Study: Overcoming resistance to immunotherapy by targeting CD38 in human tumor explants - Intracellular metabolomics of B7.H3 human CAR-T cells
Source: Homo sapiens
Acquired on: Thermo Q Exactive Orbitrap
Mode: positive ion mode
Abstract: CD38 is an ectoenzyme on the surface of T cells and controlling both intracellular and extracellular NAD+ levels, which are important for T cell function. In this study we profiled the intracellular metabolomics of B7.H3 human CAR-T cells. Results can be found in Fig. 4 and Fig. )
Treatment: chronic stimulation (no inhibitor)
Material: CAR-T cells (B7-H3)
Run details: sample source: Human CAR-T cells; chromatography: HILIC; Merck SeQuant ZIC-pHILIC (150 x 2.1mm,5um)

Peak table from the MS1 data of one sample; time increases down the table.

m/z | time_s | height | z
250.178 | 1134 | 2.1e5 | -
112.112 | 1134 | 2.0e5 | -
230.212 | 1134 | 2.0e5 | -
266.915 | 1137 | 2.2e5 | -
124.087 | 1139 | 1.7e6 | -
98.072 | 1139 | 8.5e5 | -
139.018 | 1139 | 3.4e5 | -
97.992 | 1139 | 2.0e5 | -
155.107 | 1142 | 3.0e5 | -
123.041 | 1144 | 7.9e5 | 1
186.944 | 1144 | 2.3e5 | -
202.922 | 1144 | 2.0e5 | -
276.196 | 1148 | 2.0e5 | -
340.883 | 1150 | 1.3e6 | -
380.875 | 1150 | 8.1e5 | -
446.847 | 1150 | 5.2e5 | -
119.090 | 1150 | 3.2e5 | -
424.865 | 1150 | 2.6e5 | -
172.117 | 1150 | 2.5e5 | -
187.145 | 1150 | 2.5e5 | -
170.118 | 1150 | 2.5e5 | -
125.071 | 1150 | 2.5e5 | -
109.101 | 1154 | 4.0e5 | -
343.145 | 1155 | 4.9e5 | -
173.137 | 1155 | 2.4e5 | -
241.155 | 1163 | 2.9e5 | -
136.062 | 1165 | 2.4e5 | -
88.076 | 1173 | 9.5e5 | 1
118.065 | 1173 | 2.0e5 | -
296.927 | 1177 | 4.5e5 | -
280.102 | 1179 | 2.9e5 | -
239.139 | 1180 | 1.5e6 | 1
128.107 | 1182 | 3.6e5 | -
273.961 | 1182 | 2.9e5 | -
392.288 | 1182 | 2.8e5 | -
194.085 | 1183 | 7.0e5 | -
438.842 | 1183 | 2.2e5 | -
296.072 | 1183 | 2.1e5 | -
452.882 | 1183 | 2.0e5 | -
143.040 | 1184 | 1.6e6 | -
